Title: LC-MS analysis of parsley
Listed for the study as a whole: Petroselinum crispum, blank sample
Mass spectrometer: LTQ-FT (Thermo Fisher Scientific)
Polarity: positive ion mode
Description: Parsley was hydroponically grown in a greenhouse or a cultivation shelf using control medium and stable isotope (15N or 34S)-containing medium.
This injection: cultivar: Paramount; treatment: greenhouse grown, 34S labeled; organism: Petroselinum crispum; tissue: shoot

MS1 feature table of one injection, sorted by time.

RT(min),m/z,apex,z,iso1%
24.85,284.1701,2.2e4,-,-
24.99,358.2067,5.7e4,1,14
25.13,502.2488,2.2e4,-,-
25.16,581.5850,2.2e4,-,-
25.20,444.2433,5.2e4,1,23
25.20,307.1860,2.2e4,-,-
25.20,526.1984,2.1e4,-,-
25.26,526.1850,2.1e4,-,-
25.26,581.5707,2.0e4,-,-
25.30,704.2232,2.7e4,1,22
25.30,508.2383,2.1e4,1,24
25.50,540.1223,8.5e4,1,18
25.50,538.1266,2.6e4,-,-
25.57,649.2176,5.5e4,1,29
25.57,666.2444,4.3e4,1,30
25.64,358.2068,6.0e4,-,-
25.68,270.1546,3.1e4,1,12
25.79,358.1704,6.7e4,1,8
25.86,680.2233,7.7e4,1,27
25.86,663.1972,3.9e4,1,29
26.00,394.1704,6.5e4,1,18
26.25,400.1459,2.2e4,-,-
26.32,383.1446,3.2e4,1,19
26.32,268.1389,2.6e4,-,-
26.39,335.1308,2.5e4,1,12
26.43,358.2068,1.1e5,1,14
26.43,330.1756,8.9e4,1,14
26.43,351.1048,7.5e4,1,15
26.43,424.1069,2.6e4,-,-
26.46,313.1490,2.5e4,1,15
26.67,408.1497,2.9e4,1,15
26.74,282.1545,4.8e4,1,12
26.92,538.1267,4.5e4,1,22
26.96,298.1494,2.5e4,1,9
27.20,314.1443,5.9e4,1,10
27.42,352.0858,3.4e4,-,-
27.52,239.0582,2.6e4,-,-
27.58,350.0902,4.6e4,1,17
27.58,241.0541,3.7e4,1,7
27.58,352.1600,2.4e4,1,18
27.61,352.0859,8.3e4,1,12
27.61,284.1702,3.1e4,1,9
27.61,239.0583,2.5e4,1,12
27.61,463.1669,2.4e4,-,-
27.68,414.1966,7.4e4,1,19
27.72,382.2068,1.1e5,1,15
27.82,321.0945,5.2e4,-,-
27.82,448.2175,3.5e4,1,22
27.82,603.2255,2.8e4,1,30
27.86,334.1495,2.9e4,1,13
27.89,352.0859,5.7e4,-,-
27.99,427.1263,5.1e4,1,20
27.99,445.1369,2.6e4,1,18
28.03,282.1546,4.5e4,1,12
28.06,284.1702,2.7e4,1,10
28.06,267.1437,2.6e4,1,15
28.32,363.1646,4.9e4,1,18
28.35,380.1912,2.7e4,1,13
28.35,414.1966,2.5e4,1,21
28.39,394.1706,4.6e4,1,15
28.46,382.2069,1.1e5,1,15
28.56,614.2438,3.8e4,1,33
28.62,395.1311,9.9e4,1,15
28.62,379.1572,4.4e4,1,9
28.62,357.1753,3.1e4,1,12
28.66,432.2072,6.0e4,1,21
28.76,330.9983,8.2e4,1,9
28.76,512.2333,3.4e4,1,24
28.76,407.9982,3.1e4,-,-
28.79,354.2119,2.4e4,1,20
28.90,416.2122,2.8e4,1,17
28.90,526.2126,2.0e4,1,18
28.93,372.1861,9.8e4,1,13
28.93,520.2385,2.3e4,1,27
28.97,399.1857,3.9e4,1,23
28.97,457.1911,3.9e4,1,23
29.00,462.2542,2.4e4,1,18
29.00,342.2119,2.1e4,1,15
29.07,320.1338,4.3e4,1,16
29.07,468.1860,2.7e4,1,19
29.18,364.1963,3.7e4,1,20
29.18,512.2486,3.0e4,1,27
29.21,601.2101,4.8e4,1,30
29.21,580.2805,3.8e4,1,32
29.21,608.3119,2.1e4,1,23
29.24,166.0856,2.1e4,-,-
29.28,428.1759,2.8e4,1,18
29.35,514.2488,2.1e4,1,28
29.42,334.1493,6.3e4,1,16
29.52,530.2591,5.9e4,1,28
29.56,576.2282,3.5e4,1,32
29.56,622.2698,2.3e4,-,-
29.59,528.2434,7.4e4,1,25
29.59,166.0857,7.2e4,1,10
29.59,594.2751,4.4e4,1,34
29.59,774.1698,2.8e4,1,28
29.59,616.2592,2.7e4,1,37
29.59,335.1100,2.1e4,-,-
29.62,166.0863,5.5e4,1,12
29.62,460.1810,3.3e4,1,22
29.62,581.5535,2.3e4,-,-
29.65,547.2494,3.5e4,1,30
29.65,526.2278,3.5e4,1,23
29.65,520.2384,2.3e4,1,26
29.69,662.3012,4.0e4,1,40
29.69,518.2227,2.6e4,1,32
29.69,581.5773,2.3e4,-,-
29.69,526.1890,2.1e4,-,-
29.72,382.1704,6.0e4,1,17
29.76,334.1493,1.1e5,1,15
29.86,314.1807,8.1e4,1,13
29.90,378.1755,2.9e4,1,23
29.93,342.2120,4.4e4,1,15
29.93,286.1315,2.2e4,-,-
29.97,372.1861,4.7e4,1,14
30.00,325.1311,3.0e4,1,13
30.00,352.1963,2.2e4,1,17
30.04,335.1333,2.4e4,-,-
30.11,370.1706,7.0e4,1,15
30.11,328.1599,2.7e4,-,-
30.14,353.1440,2.1e4,1,20
30.28,580.2266,2.1e4,1,22
30.31,532.2233,6.0e4,-,-
30.35,446.2230,2.7e4,1,23
30.35,329.1593,2.3e4,-,-
30.38,746.3805,4.6e4,1,45
30.38,814.3340,2.5e4,1,33
30.42,418.1739,5.2e4,1,13
30.42,401.1472,3.7e4,1,15
30.42,675.3071,2.1e4,1,17
30.45,581.5497,2.2e4,-,-
30.52,365.1206,4.0e4,-,-
30.55,327.1647,5.2e4,1,6
30.55,328.1601,2.1e4,-,-
30.58,423.1835,7.3e4,1,19
30.58,401.2015,6.7e4,1,13
30.61,497.2227,6.3e4,1,25
30.61,220.1179,5.1e4,1,7
30.61,514.2492,4.8e4,1,23
30.61,482.2231,4.8e4,1,22
30.64,479.2122,2.6e4,1,30
30.67,624.3071,3.9e4,1,21
30.71,220.1179,8.0e4,1,9
30.71,882.2867,4.6e4,1,34
30.71,347.1698,3.6e4,1,17
30.74,450.1604,6.7e4,1,21
30.77,478.2492,2.8e4,1,21
30.81,476.2334,7.1e4,1,14
30.81,504.2649,4.8e4,1,23
30.85,746.2345,5.3e4,1,29
30.92,428.2123,2.7e4,1,21
30.95,364.1963,2.5e4,1,20
30.95,310.1858,2.1e4,1,13
31.02,468.2074,2.6e4,-,-
31.02,425.2015,2.5e4,1,20
31.02,298.1495,2.2e4,-,-
31.05,492.2649,4.4e4,1,18
31.13,368.2277,6.6e4,1,19
31.13,457.2277,2.4e4,1,22
31.20,364.1600,6.4e4,1,14
31.27,506.1865,9.5e4,1,19
31.34,430.2280,3.8e4,1,20
31.37,413.2014,8.4e4,1,18
31.44,339.0920,3.3e4,1,14
31.58,342.2120,5.4e4,1,15
31.58,314.1808,4.9e4,1,14
31.58,548.2170,2.9e4,1,23
31.58,386.2018,2.2e4,1,15
31.69,504.2073,3.1e4,1,21
31.76,332.1338,2.5e4,1,14
31.90,668.3331,8.9e4,1,26
31.90,689.2623,2.5e4,1,31
31.94,696.3643,2.8e4,1,31
31.97,480.1708,9.1e4,1,20
31.97,368.1914,3.1e4,1,17
32.01,466.1552,9.3e4,1,18
32.01,914.2766,2.3e4,1,37
32.07,413.2016,2.5e4,1,19
32.14,323.1699,4.6e4,1,16
32.14,626.1915,3.2e4,1,28
32.14,624.1955,2.1e4,1,21
32.18,369.1576,4.6e4,1,14
32.18,404.1946,2.2e4,1,13
32.21,414.1969,2.4e4,1,23
32.25,467.2098,6.6e4,-,-
32.25,382.2071,3.1e4,1,20
32.28,522.2758,2.3e4,1,20
32.32,548.1642,3.0e4,1,16
32.35,366.2121,6.2e4,1,22
32.41,410.1392,5.8e4,1,18
32.41,496.2388,5.2e4,1,24
32.41,408.1434,3.4e4,-,-
32.45,477.1238,2.3e4,1,20
32.54,206.0447,2.1e4,-,-
32.57,480.2438,3.4e4,1,24
32.57,386.1656,3.3e4,-,-
32.75,393.1731,9.8e4,1,15
32.75,371.1912,7.6e4,1,15
32.75,466.1919,2.9e4,1,18
32.78,347.1700,9.9e4,1,17
32.82,724.3023,6.6e4,1,32
32.82,581.5762,2.1e4,-,-
32.82,526.1887,2.0e4,-,-
32.85,468.2075,9.2e4,1,22
32.85,611.1607,6.5e4,1,33
32.85,715.3148,3.9e4,1,30
32.85,498.2546,3.5e4,1,26
32.85,385.1259,2.6e4,1,21
32.94,738.2450,4.1e4,1,34
32.98,536.2911,4.0e4,1,21
33.05,270.1546,9.8e4,1,10
33.05,298.1859,8.1e4,1,15
33.05,520.1659,5.4e4,1,23
33.05,581.5875,2.1e4,-,-
33.08,354.1181,3.9e4,1,15
33.08,253.1281,2.3e4,1,14
33.08,291.0839,2.2e4,1,9
33.12,712.3597,3.1e4,1,30
33.15,570.2393,2.1e4,1,30
33.22,471.2070,3.3e4,-,-
33.26,378.1756,3.0e4,1,22
33.29,307.1684,2.3e4,-,-
33.33,339.0921,4.9e4,1,14
33.33,866.3492,3.3e4,1,41
33.36,309.1643,3.0e4,1,12
33.40,875.8896,6.3e4,2,69
33.40,498.2543,5.7e4,1,21
33.40,481.1914,3.8e4,1,23
33.40,498.2180,3.0e4,1,26
33.44,386.2019,5.9e4,1,13
33.44,438.1967,4.5e4,1,29
33.44,503.1871,3.1e4,1,23
33.54,396.1863,3.7e4,1,13
33.54,361.1492,2.6e4,-,-
33.54,664.3023,2.4e4,1,22
33.61,566.3018,2.5e4,1,26
33.64,490.2859,2.7e4,1,24
33.68,581.6117,2.3e4,-,-
33.71,462.2545,8.8e4,1,20
33.71,526.2202,2.1e4,1,11
33.75,483.2437,2.4e4,-,-
33.78,511.2362,6.0e4,-,-
33.78,506.2696,4.0e4,1,20
33.85,326.1887,2.5e4,-,-
33.85,450.1885,2.4e4,-,-
33.89,774.3755,4.6e4,1,42
33.89,433.1705,4.3e4,1,19
33.89,471.1264,2.2e4,1,24
33.92,581.5984,2.0e4,-,-
33.99,637.2605,7.7e4,1,29
34.02,318.1546,7.5e4,1,17
34.02,205.0969,2.8e4,-,-
34.02,529.2755,2.6e4,1,26
34.05,636.2700,2.6e4,1,30
34.08,505.2180,5.0e4,1,25
34.08,477.2554,2.9e4,1,17
34.08,596.2188,2.1e4,1,25
34.15,413.1836,1.1e5,1,16
34.15,756.3861,2.6e4,1,30
34.19,635.2841,1.1e5,1,25
34.19,453.1761,1.0e5,1,14
34.19,773.2132,5.3e4,1,36
34.19,555.2548,2.6e4,1,31
34.22,637.2241,6.0e4,1,31
34.22,567.2548,3.1e4,1,28
34.26,585.2653,9.8e4,1,26
34.26,555.2911,4.3e4,1,29
34.26,623.2082,2.3e4,1,53
34.26,553.2756,2.2e4,-,-
34.33,398.2020,7.3e4,1,14
34.33,817.2668,3.9e4,1,37
34.33,500.2703,3.3e4,-,-
34.33,593.1982,2.4e4,1,30
34.36,205.0970,1.0e5,-,-
34.36,580.3176,4.9e4,1,24
34.39,450.1607,2.8e4,1,25
34.39,918.3819,2.8e4,1,43
34.43,415.1599,8.5e4,1,21
34.43,529.2493,6.1e4,1,21
34.43,433.1706,4.4e4,1,20
34.43,489.1369,2.8e4,-,-
34.46,498.2184,2.9e4,1,21
34.46,546.2759,2.5e4,1,37
34.46,406.1345,2.2e4,1,20
34.52,613.1603,2.7e4,-,-
34.54,651.2400,2.4e4,1,33
34.54,914.3513,2.1e4,1,48
34.58,437.1995,8.6e4,1,16
34.58,526.2140,3.3e4,-,-
34.61,1076.3476,5.6e4,1,50
34.61,253.1647,4.9e4,1,16
34.61,581.6017,3.1e4,-,-
34.61,650.0239,2.7e4,-,-
34.64,496.2029,5.7e4,1,25
34.64,432.2360,5.3e4,-,-
34.64,942.3472,3.0e4,1,56
34.64,613.9126,2.4e4,-,-
34.68,321.0817,4.8e4,-,-
34.68,300.2017,4.3e4,1,13
34.68,558.2398,3.2e4,1,23
34.68,340.0957,2.6e4,-,-
34.68,581.6173,2.1e4,-,-
34.68,361.1495,2.1e4,-,-
34.68,526.2260,2.1e4,-,-
34.71,374.2387,7.8e4,1,14
34.71,538.1771,2.5e4,1,25
34.71,480.4563,2.2e4,-,-
34.75,447.1500,5.1e4,1,23
34.78,946.2047,9.7e4,1,41
34.78,546.0674,7.1e4,1,6
34.78,785.2359,4.7e4,1,33
34.78,485.1059,3.3e4,-,-
34.78,581.5884,2.5e4,-,-
34.78,587.0940,2.1e4,-,-
34.81,506.1873,8.0e4,1,24
34.81,321.0817,5.4e4,1,15
34.81,900.3726,4.2e4,1,34
34.81,677.1780,4.2e4,1,24
34.81,984.3212,2.7e4,-,-
34.85,485.2385,3.3e4,1,24
34.85,538.2862,2.3e4,1,16
34.85,650.0056,2.3e4,-,-
34.88,832.3461,5.6e4,1,37
34.88,581.5774,2.3e4,-,-
34.88,526.1961,2.3e4,-,-
34.91,812.3556,9.4e4,1,41
34.91,394.2437,5.2e4,1,14
34.91,610.3285,3.3e4,1,24
34.91,526.1884,2.1e4,-,-
34.91,368.2280,2.1e4,1,19
34.91,627.1563,2.1e4,1,39
34.94,480.2078,2.4e4,1,22
34.94,507.2076,2.2e4,-,-
34.97,803.2246,9.3e4,1,37
34.97,714.3911,6.3e4,1,33
34.97,661.3436,4.2e4,1,40
34.97,679.3542,3.2e4,1,31
34.97,331.1752,2.5e4,-,-
34.97,526.1771,2.1e4,-,-
34.97,581.5632,2.1e4,-,-
35.01,433.1706,8.1e4,1,19
35.04,483.2074,6.1e4,1,18
35.04,522.2186,3.6e4,1,26
35.07,571.2365,1.1e5,1,23
35.07,436.1814,6.6e4,1,20
35.07,415.1600,4.1e4,1,27
35.07,364.1602,3.5e4,1,15
35.07,422.2386,2.0e4,1,29
35.10,533.2805,8.5e4,1,23
35.10,512.2702,5.4e4,1,24
35.10,331.1024,2.7e4,1,18
35.10,495.2435,2.7e4,1,18
35.10,555.2626,2.5e4,1,28
35.22,342.2121,1.1e5,1,14
35.22,297.1543,5.3e4,1,14
35.22,351.1773,3.5e4,-,-
35.22,319.1363,2.7e4,-,-
35.22,698.2506,2.1e4,1,32
35.25,335.1102,3.8e4,1,12
35.25,388.2177,3.1e4,1,21
35.28,485.2592,2.8e4,1,28
35.32,351.1775,7.1e4,1,15
35.32,581.5853,2.1e4,-,-
35.35,482.2598,2.7e4,1,15
35.35,527.2102,2.4e4,1,23
35.35,396.1864,2.1e4,1,20
35.38,534.3121,2.9e4,1,23
35.38,566.2445,2.6e4,1,29
35.38,581.5932,2.4e4,-,-
35.38,650.0161,2.2e4,-,-
35.38,526.2043,2.1e4,-,-
35.42,531.2074,2.8e4,1,19
35.45,439.1992,2.3e4,-,-
35.48,497.2026,9.4e4,1,19
35.48,406.2436,9.4e4,1,23
35.48,353.1959,6.1e4,1,19
35.51,591.2440,2.3e4,-,-
35.55,736.2298,6.7e4,1,29
35.55,642.2607,6.1e4,1,30
35.55,265.0918,5.9e4,1,13
35.55,325.1493,5.3e4,1,17
35.55,649.2917,5.2e4,1,29
35.55,666.3184,2.1e4,1,37
35.58,624.3440,3.5e4,1,23
35.62,564.2864,2.3e4,-,-
35.69,454.2282,5.5e4,1,18
35.72,536.1974,3.4e4,1,25
35.76,436.1449,9.1e4,1,16
35.76,854.2562,5.4e4,1,35
35.76,433.1128,2.3e4,1,26
35.79,485.2592,3.1e4,1,22
35.83,444.2074,8.2e4,1,19
35.83,580.1872,6.5e4,1,23
35.83,536.1609,3.0e4,1,27
35.83,387.0921,2.5e4,1,22
35.83,300.2016,2.0e4,-,-
35.86,558.2392,4.9e4,1,24
35.86,382.1708,2.5e4,1,17
35.90,467.1548,4.4e4,1,21
35.90,361.1492,2.4e4,1,20
